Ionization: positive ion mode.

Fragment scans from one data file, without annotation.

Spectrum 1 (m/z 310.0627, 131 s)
strong (>30%): 79.0218 245.0227 310.0632
medium (5-30%): 92.0275 231.0239 236.0166 280.0617

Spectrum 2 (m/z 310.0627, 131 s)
strong (>30%): 79.0216 113.1078 245.0227 310.0630

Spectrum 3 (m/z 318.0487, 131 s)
strong (>30%): 318.0487
medium (5-30%): 299.5558 300.5565

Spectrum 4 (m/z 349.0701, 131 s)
strong (>30%): 318.0487 349.0701
medium (5-30%): 319.0487 331.0782
weak (<5%): 302.0744 317.0523

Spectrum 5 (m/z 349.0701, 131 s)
strong (>30%): 79.0217 245.0222 310.0630
medium (5-30%): 57.0707 152.9893 222.0193 231.0250 236.0168 254.0278 280.0617
weak (<5%): 71.0862 83.0133 92.0254 134.9788 192.0089 201.0147 216.9845 271.0569 289.0663

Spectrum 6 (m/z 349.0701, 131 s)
strong (>30%): 79.0217 245.0221 310.0628
medium (5-30%): 57.0707 201.0141 222.0201 231.0247 236.0162 254.0274 280.0613
weak (<5%): 134.9786 152.9896 192.0086 271.0552 289.0664

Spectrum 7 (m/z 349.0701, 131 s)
strong (>30%): 79.0217 245.0219 310.0631
medium (5-30%): 57.0705 134.9786 152.9897 231.0248 236.0168 254.0276 271.0552 280.0627 289.0663

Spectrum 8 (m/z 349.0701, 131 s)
strong (>30%): 79.0217 245.0228 310.0628
medium (5-30%): 92.0254

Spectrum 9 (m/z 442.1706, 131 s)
strong (>30%): 349.0701 442.1706
medium (5-30%): 318.0487 350.0696
weak (<5%): 302.0744 317.0523 319.0487 331.0782 351.0655 351.0680

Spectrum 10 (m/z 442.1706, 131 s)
strong (>30%): 442.1710
medium (5-30%): 79.0217 92.0298

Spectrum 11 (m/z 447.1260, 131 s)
strong (>30%): 349.0701 442.1706
medium (5-30%): 318.0487 350.0696 443.1780 447.1260
weak (<5%): 319.0487 331.0782 443.1506 444.1815

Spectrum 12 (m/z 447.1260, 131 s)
strong (>30%): 447.1259
medium (5-30%): 92.0279
